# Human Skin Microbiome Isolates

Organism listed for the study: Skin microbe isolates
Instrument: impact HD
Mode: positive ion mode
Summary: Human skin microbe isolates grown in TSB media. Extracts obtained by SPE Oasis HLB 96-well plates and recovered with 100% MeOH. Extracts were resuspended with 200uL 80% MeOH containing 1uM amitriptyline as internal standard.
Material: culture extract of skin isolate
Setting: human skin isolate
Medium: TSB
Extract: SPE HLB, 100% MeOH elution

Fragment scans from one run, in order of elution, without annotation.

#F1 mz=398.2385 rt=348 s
398.2380, int 100
311.2825, int 43
217.0858, int 7

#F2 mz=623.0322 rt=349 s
540.0045, int 100
623.0319, int 99
477.9855, int 40
558.0151, int 35
475.9896, int 25
393.9648, int 24
455.9833, int 19
415.9667, int 16
413.9712, int 16
331.9450, int 13
541.0057, int 10
351.9524, int 8
457.9777, int 8
289.9309, int 6
395.9610, int 5
373.9583, int 5
291.9288, int 5
269.9232, int 5
353.9478, int 5
287.9352, int 4
333.9408, int 4
559.0165, int 4

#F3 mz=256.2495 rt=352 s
256.2489, int 100
102.0610, int 16
88.0445, int 9
116.0792, int 4
183.0356, int 2
74.0283, int 2
85.0699, int 2
172.1498, int 2
173.1557, int 2
155.0356, int 2
148.9865, int 2
158.1307, int 2
86.0288, int 2
95.0562, int 2
100.0457, int 1
130.9765, int 1
158.0388, int 1
130.1016, int 1

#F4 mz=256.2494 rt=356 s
256.2487, int 100
88.0442, int 13
102.0622, int 12
116.0790, int 6
186.1678, int 3
107.0563, int 3
114.0628, int 2
158.1353, int 2
130.9782, int 2

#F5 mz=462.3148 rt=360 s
462.3144, int 100
459.3507, int 12
350.1865, int 12
381.2947, int 5
351.1937, int 4
225.0317, int 3
171.0546, int 3
246.9860, int 3
223.0481, int 3

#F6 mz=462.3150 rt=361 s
462.3136, int 100
350.1840, int 17
459.2991, int 6
459.3544, int 5
285.0030, int 4

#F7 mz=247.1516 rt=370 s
124.0606, int 100
148.0634, int 33
154.0508, int 23
120.0547, int 20
125.0643, int 12
103.0265, int 8
165.0892, int 7
70.0320, int 6
98.0296, int 4

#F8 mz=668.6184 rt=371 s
311.2837, int 100
283.2503, int 88
668.6225, int 28
284.2522, int 21
312.2885, int 15
309.2663, int 6
495.4308, int 5
313.2890, int 4
115.0600, int 4
666.6108, int 3
310.2677, int 3

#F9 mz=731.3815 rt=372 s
731.3818, int 100
714.3784, int 6
520.3021, int 4
194.9841, int 4
715.3857, int 3
675.3246, int 3
521.2995, int 2
644.0064, int 2
716.3814, int 2
537.3041, int 1
195.0681, int 1
211.0592, int 1
729.4608, int 1
184.0523, int 1
504.2633, int 1
676.3392, int 1
658.3029, int 1
659.3195, int 1
677.3076, int 1
511.1984, int 1
115.0077, int 1
522.3060, int 1

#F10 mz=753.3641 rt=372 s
753.3642, int 100
579.5249, int 1
360.1879, int 1
558.2726, int 1
580.5295, int 1
578.5193, int 1
216.9106, int 1
736.3613, int 1
750.3495, int 1
751.4529, int 1
751.2308, int 1
577.5206, int 1

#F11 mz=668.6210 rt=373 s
283.2516, int 100
311.2846, int 83
668.6194, int 24
312.2868, int 24
284.2555, int 24
309.2660, int 8
666.6109, int 7
351.2929, int 5

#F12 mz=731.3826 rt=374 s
731.3820, int 100
714.3764, int 7
194.9837, int 6
520.2984, int 5
675.3295, int 4
644.0070, int 4
716.3892, int 3
715.3859, int 2
676.3228, int 2
521.3007, int 2
211.0641, int 1
184.0525, int 1
299.1035, int 1
115.0075, int 1

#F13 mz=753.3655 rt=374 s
753.3641, int 100
579.5321, int 3
578.5244, int 3
580.5391, int 2
437.1869, int 2
194.9827, int 2
360.1786, int 2
751.5291, int 1
147.0514, int 1
216.9104, int 1

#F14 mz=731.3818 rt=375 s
731.3820, int 100
194.9843, int 11
714.3787, int 8
184.0538, int 6
644.0120, int 5
521.3051, int 5
676.3278, int 4
675.3156, int 4
715.3814, int 4
211.0636, int 3
565.5167, int 3
520.2994, int 3
716.3893, int 2
197.0673, int 2

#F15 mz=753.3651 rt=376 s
753.3619, int 100
578.5236, int 8
579.5248, int 6
751.4460, int 5
263.1255, int 5
577.5240, int 4

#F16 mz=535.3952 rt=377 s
535.3957, int 100
167.0361, int 6
282.2668, int 5
225.0256, int 5
284.2796, int 5
299.0467, int 5
256.2477, int 4
262.2429, int 4

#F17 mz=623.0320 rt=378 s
540.0036, int 100
623.0314, int 95
477.9858, int 40
558.0148, int 34
393.9633, int 21
475.9890, int 21
455.9824, int 20
415.9660, int 16
331.9436, int 13
413.9722, int 13
541.0079, int 10
351.9508, int 9
289.9320, int 7
457.9793, int 6
311.9359, int 5
373.9564, int 4

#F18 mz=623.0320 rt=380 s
540.0040, int 100
623.0311, int 88
477.9850, int 34
558.0154, int 33
393.9638, int 23
475.9889, int 22
455.9826, int 18
413.9709, int 14
415.9661, int 14
541.0064, int 11
331.9438, int 11
351.9513, int 8
289.9323, int 6
457.9796, int 6
353.9467, int 5
333.9380, int 5
269.9239, int 5
291.9264, int 4
287.9353, int 4
125.9646, int 4
373.9577, int 4
290.9141, int 4

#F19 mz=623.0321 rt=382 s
540.0040, int 100
623.0314, int 97
477.9856, int 38
558.0143, int 32
393.9637, int 23
475.9893, int 21
455.9835, int 18
415.9666, int 15
413.9709, int 15
331.9442, int 13
351.9510, int 10
541.0045, int 10
289.9311, int 7
290.9160, int 5
457.9779, int 5
287.9349, int 5
125.9653, int 4
395.9608, int 4
559.0181, int 4
373.9579, int 4
329.9492, int 4

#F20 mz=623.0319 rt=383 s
540.0039, int 100
623.0316, int 94
477.9845, int 40
558.0146, int 34
475.9895, int 24
393.9640, int 21
455.9843, int 19
415.9656, int 16
413.9700, int 12
331.9449, int 12
351.9516, int 10
541.0064, int 9
289.9315, int 7
353.9478, int 6
457.9775, int 6
287.9349, int 5
125.9645, int 5
333.9391, int 4
269.9234, int 4
290.9161, int 4
395.9603, int 4
478.9832, int 4

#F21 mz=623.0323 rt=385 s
540.0042, int 100
623.0320, int 92
477.9860, int 38
558.0142, int 33
475.9899, int 23
393.9639, int 22
455.9827, int 20
415.9666, int 14
413.9704, int 14
331.9434, int 11
351.9509, int 10
541.0071, int 9
457.9796, int 7
289.9322, int 7
329.9491, int 5
269.9242, int 5
395.9609, int 5
291.9271, int 5
353.9466, int 4
373.9574, int 4
309.9402, int 4
478.9828, int 4

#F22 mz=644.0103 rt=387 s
283.2505, int 100
255.2176, int 30
284.2535, int 29
311.2831, int 26
640.5908, int 14
641.4109, int 13
312.2915, int 8
641.5805, int 7
285.2625, int 7
256.2199, int 6
644.0162, int 5
642.4084, int 4
242.8330, int 3
451.2463, int 3

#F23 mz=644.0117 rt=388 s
283.2499, int 100
311.2844, int 37
284.2537, int 34
255.2164, int 33
640.5911, int 18
312.2892, int 13
256.2223, int 11
641.4146, int 7
641.5840, int 7
644.0074, int 7
642.4011, int 5
80.9145, int 3

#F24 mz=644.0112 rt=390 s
283.2503, int 100
284.2547, int 36
255.2171, int 34
311.2831, int 22
641.5931, int 15
640.5900, int 12
256.2208, int 9
644.0123, int 8
312.2839, int 5
641.3968, int 4
642.4108, int 4
285.2618, int 4
257.2261, int 3
249.1413, int 3
313.2887, int 3

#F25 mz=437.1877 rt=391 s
437.1880, int 100
229.1383, int 12
184.8667, int 8
326.1967, int 8
211.1259, int 5

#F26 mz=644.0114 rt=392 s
283.2506, int 100
311.2842, int 32
255.2180, int 26
284.2559, int 24
640.5842, int 13
641.5922, int 11
256.2190, int 7
312.2859, int 7
644.0187, int 5
313.2918, int 5
285.2642, int 4
641.4144, int 3
152.9803, int 3

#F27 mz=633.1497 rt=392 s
633.1494, int 100
357.0587, int 3
355.0639, int 2
301.0456, int 2
299.0488, int 2
224.0522, int 2
223.0460, int 2
225.0425, int 1

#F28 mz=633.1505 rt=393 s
633.1514, int 100
357.0568, int 4
301.0471, int 3
355.0619, int 3
356.0654, int 2
223.0475, int 2
299.0520, int 2
286.9964, int 1
359.0227, int 1
300.0521, int 1
358.0606, int 1
361.0119, int 1
225.0288, int 1
284.9971, int 1
167.0334, int 1
255.2135, int 1
242.8290, int 1

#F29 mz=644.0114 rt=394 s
283.2503, int 100
284.2549, int 28
311.2836, int 28
255.2181, int 21
312.2873, int 15
640.5891, int 10
256.2216, int 9
641.5908, int 7
644.0068, int 4
642.4182, int 3
170.9916, int 2

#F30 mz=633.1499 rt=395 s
633.1504, int 100
357.0608, int 4
301.0471, int 4
284.9966, int 3
355.0613, int 3
299.0522, int 2
223.0502, int 1
361.0143, int 1
225.0430, int 1
373.0944, int 1
286.9982, int 1
631.4003, int 1
359.0236, int 1
356.0624, int 1
285.9979, int 1
631.4834, int 1
372.0971, int 1
344.0088, int 1
281.0348, int 1
75.0106, int 1
226.0258, int 1
268.9819, int 1

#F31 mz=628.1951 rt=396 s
355.0628, int 100
223.0458, int 68
284.9976, int 49
299.0504, int 44
356.0622, int 41
225.0271, int 30
357.0615, int 25
371.0902, int 22
283.2523, int 18
224.0470, int 17
625.0333, int 16
359.0216, int 15
300.0504, int 14
266.9837, int 13
269.2326, int 11
372.0943, int 11
281.0367, int 11
285.9973, int 11
301.0453, int 10
286.9984, int 8
73.0106, int 8
360.0229, int 8

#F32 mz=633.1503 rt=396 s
633.1497, int 100
357.0560, int 7
356.0636, int 6
225.0427, int 4
223.0495, int 3
299.0505, int 3
355.0596, int 2
286.9954, int 2
224.0480, int 2
285.0018, int 2
361.0168, int 2
300.0493, int 2
285.9941, int 2
302.0518, int 2
373.0866, int 2
281.0357, int 1
301.0516, int 1
358.0551, int 1
360.0218, int 1
631.3555, int 1
227.0336, int 1

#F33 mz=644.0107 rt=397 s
283.2505, int 100
642.4244, int 81
311.2827, int 38
255.2181, int 38
284.2552, int 34
641.5878, int 17
640.5869, int 16
312.2875, int 12
644.0171, int 5
285.2591, int 4
256.2221, int 4
641.4276, int 3

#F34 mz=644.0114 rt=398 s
642.4238, int 100
283.2513, int 84
255.2176, int 33
284.2558, int 25
311.2832, int 24
641.5908, int 11
640.5929, int 10
256.2207, int 7
312.2868, int 5
644.0209, int 3

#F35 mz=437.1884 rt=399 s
437.1876, int 100
229.1373, int 11
183.1270, int 10
435.1997, int 9
184.8686, int 8
84.0477, int 4
100.0835, int 4
303.1180, int 4

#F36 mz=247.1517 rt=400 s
124.0603, int 100
148.0629, int 23
120.0539, int 15
154.0515, int 9
107.0309, int 9
165.0904, int 8
98.0293, int 7
125.0634, int 5
83.0296, int 5
149.0663, int 4
189.0903, int 3
70.0306, int 3
91.0231, int 3
131.0240, int 3

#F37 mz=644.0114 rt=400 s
283.2516, int 100
642.4229, int 55
311.2846, int 28
284.2536, int 26
255.2168, int 23
640.5862, int 16
256.2188, int 13
641.5914, int 13
312.2927, int 8
285.2589, int 3
523.4664, int 2
95.0555, int 2
235.1074, int 2

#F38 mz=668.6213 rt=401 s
283.2508, int 100
311.2832, int 93
668.6185, int 26
312.2864, int 26
284.2546, int 16
664.9406, int 13
665.4384, int 12
309.2669, int 6
666.6077, int 3
666.4451, int 2
313.2953, int 2
665.9420, int 2
551.4990, int 2
495.4410, int 2
209.1122, int 2
664.4249, int 2

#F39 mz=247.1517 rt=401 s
124.0601, int 100
148.0628, int 31
165.0919, int 14
154.0501, int 12
107.0320, int 11
120.0548, int 9
83.0269, int 7
125.0615, int 6
121.0551, int 3

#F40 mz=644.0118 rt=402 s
283.2508, int 100
642.4233, int 59
255.2168, int 33
284.2525, int 29
311.2849, int 21
640.5876, int 18
312.2901, int 16
641.5934, int 9
256.2219, int 8
644.0056, int 4
285.2540, int 4
523.4638, int 4
495.3081, int 3
197.0598, int 2

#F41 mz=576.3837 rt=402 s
576.3830, int 100
573.4144, int 3
111.0856, int 3
144.0546, int 3

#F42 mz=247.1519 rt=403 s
124.0603, int 100
148.0635, int 21
120.0535, int 13
154.0504, int 11
165.0917, int 10
107.0308, int 9
125.0639, int 6
70.0322, int 4
83.0278, int 3
150.0803, int 2
189.0996, int 2
153.0429, int 2

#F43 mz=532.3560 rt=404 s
532.3549, int 100
495.2968, int 27
361.1837, int 4
530.3474, int 4
473.3101, int 3
417.2509, int 3
123.0147, int 3

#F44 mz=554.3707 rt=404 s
554.3691, int 100
551.6362, int 13
229.1384, int 9
551.5012, int 9
283.2484, int 7
552.5068, int 6
211.1245, int 5
552.3735, int 4
188.0858, int 3
552.7843, int 3
326.1951, int 3
177.0902, int 3
552.2841, int 3
190.8830, int 2
550.6330, int 2
551.2552, int 2

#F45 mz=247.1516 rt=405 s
124.0605, int 100
148.0632, int 23
154.0494, int 13
107.0314, int 11
120.0525, int 10
125.0628, int 10
165.0923, int 8
98.0301, int 6
149.0652, int 4
65.9977, int 4
189.0933, int 4
172.0894, int 3

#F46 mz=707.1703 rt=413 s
707.1717, int 100
355.0607, int 5
357.0610, int 4
223.0482, int 3
299.0518, int 3
194.9833, int 2
607.3889, int 2
360.0231, int 2
537.4888, int 2
359.0137, int 2
225.0269, int 2
224.0457, int 2
184.0540, int 2
226.0254, int 2
301.0463, int 2
358.0600, int 2
551.3318, int 2
356.0598, int 2
287.0016, int 1
361.0151, int 1
373.0940, int 1
538.4897, int 1

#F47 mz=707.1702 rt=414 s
707.1708, int 100
357.0604, int 5
356.0627, int 3
355.0599, int 3
299.0517, int 3
223.0477, int 2
358.0600, int 2
284.9963, int 2
373.0944, int 2
301.0502, int 2
361.0206, int 2
360.0218, int 2
225.0248, int 2
286.9930, int 2
359.0164, int 2
194.9817, int 1
342.0132, int 1
300.0527, int 1
149.0199, int 1
431.0815, int 1
607.3969, int 1
372.0937, int 1

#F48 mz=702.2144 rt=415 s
355.0609, int 100
299.0500, int 49
359.0208, int 41
223.0473, int 38
356.0620, int 30
284.9975, int 29
357.0598, int 19
371.0931, int 18
225.0285, int 18
429.0813, int 17
360.0214, int 16
300.0536, int 13
194.9831, int 11
430.0859, int 11
281.0359, int 10
167.0332, int 10
286.9925, int 10
361.0177, int 10
285.9965, int 8
341.0085, int 8
149.0220, int 8
224.0456, int 8

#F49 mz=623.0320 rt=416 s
623.0318, int 100
540.0038, int 97
477.9864, int 37
558.0146, int 33
393.9637, int 20
455.9824, int 20
475.9896, int 20
413.9713, int 14
415.9673, int 13
331.9438, int 11
541.0059, int 10
289.9324, int 8
351.9518, int 8
457.9772, int 6
353.9471, int 5
290.9152, int 5
287.9364, int 5
269.9233, int 5
333.9413, int 4
329.9476, int 4

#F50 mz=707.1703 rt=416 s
707.1697, int 100
356.0623, int 5
357.0604, int 4
299.0477, int 4
495.2643, int 3
355.0608, int 3
361.0158, int 3
223.0481, int 2
551.3273, int 2
373.0895, int 2
194.9849, int 2
359.0215, int 2
301.0447, int 2
537.4901, int 2
300.0557, int 2
285.0044, int 2
705.4728, int 1
225.0422, int 1
607.3951, int 1
281.0366, int 1
283.0355, int 1
360.0183, int 1

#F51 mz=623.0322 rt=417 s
540.0036, int 100
623.0314, int 88
477.9850, int 37
558.0154, int 31
393.9644, int 23
475.9893, int 22
455.9827, int 21
413.9713, int 14
415.9667, int 13
331.9450, int 11
351.9514, int 10
541.0081, int 8
289.9305, int 8
457.9805, int 5
329.9496, int 5
373.9575, int 5
291.9267, int 5
290.9164, int 5
395.9583, int 5
125.9653, int 5
287.9356, int 5
269.9237, int 4

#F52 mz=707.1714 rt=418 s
707.1708, int 100
495.2615, int 19
551.3305, int 16
607.3892, int 12
194.9837, int 8
311.2816, int 8
704.4855, int 7
537.4930, int 7
523.4890, int 6
355.0765, int 6
358.0603, int 6
360.0168, int 5
284.8047, int 5
663.4586, int 5
284.8877, int 5
165.0696, int 5
496.2642, int 5
299.0453, int 5

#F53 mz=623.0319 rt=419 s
540.0041, int 100
623.0323, int 95
477.9861, int 40
558.0165, int 34
475.9906, int 24
393.9636, int 23
455.9825, int 21
413.9708, int 16
415.9665, int 13
331.9446, int 13
541.0076, int 11
351.9518, int 9
289.9312, int 7
457.9764, int 6
353.9491, int 5
395.9596, int 5
287.9357, int 5
373.9548, int 5
125.9654, int 4
290.9175, int 4
269.9233, int 4
329.9473, int 4

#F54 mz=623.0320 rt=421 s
540.0040, int 100
623.0323, int 92
477.9852, int 37
558.0147, int 35
475.9892, int 23
393.9641, int 21
455.9818, int 21
413.9704, int 14
415.9663, int 14
331.9436, int 12
541.0063, int 10
351.9506, int 9
457.9789, int 7
289.9310, int 6
353.9466, int 5
291.9252, int 5
373.9550, int 5
290.9152, int 5
269.9221, int 4
395.9599, int 4
333.9379, int 4
478.9853, int 4

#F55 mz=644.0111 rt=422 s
283.2509, int 100
311.2849, int 30
255.2174, int 28
284.2539, int 25
640.5820, int 9
641.5933, int 9
312.2890, int 7
285.2521, int 6
523.4667, int 5
644.0143, int 4
256.2212, int 4
534.3475, int 4
237.0964, int 3
313.2866, int 3
257.2243, int 2

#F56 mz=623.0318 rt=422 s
540.0045, int 100
623.0319, int 95
477.9851, int 37
558.0153, int 32
475.9911, int 24
393.9640, int 22
455.9820, int 19
415.9664, int 13
331.9440, int 13
413.9718, int 13
541.0073, int 11
351.9499, int 8
289.9317, int 8
457.9788, int 7
291.9268, int 5
353.9456, int 5
290.9158, int 5
269.9227, int 5
373.9579, int 5
333.9395, int 4
329.9480, int 4
287.9345, int 4

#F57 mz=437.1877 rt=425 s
437.1873, int 100
229.1368, int 10
267.0976, int 7
435.2215, int 5
156.9771, int 5

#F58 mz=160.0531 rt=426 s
130.0393, int 100
160.0539, int 43
143.0484, int 30
115.0266, int 30
132.0546, int 21
117.0302, int 17
142.0400, int 14
131.0461, int 9
103.0232, int 6
116.0319, int 5

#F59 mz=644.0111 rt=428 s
283.2510, int 100
255.2189, int 40
311.2856, int 32
284.2551, int 23
640.5905, int 21
312.2890, int 17
641.5933, int 13
256.2209, int 13
285.2536, int 9
640.4432, int 8
545.4552, int 7
523.4678, int 5
640.9419, int 5
641.4539, int 5
299.0466, int 4
640.9786, int 4
73.0155, int 4

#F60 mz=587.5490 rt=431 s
587.5485, int 100
558.0179, int 14
437.1852, int 6
585.4504, int 4
233.1371, int 3
393.9619, int 3
475.9968, int 3
181.0686, int 2
190.8797, int 2
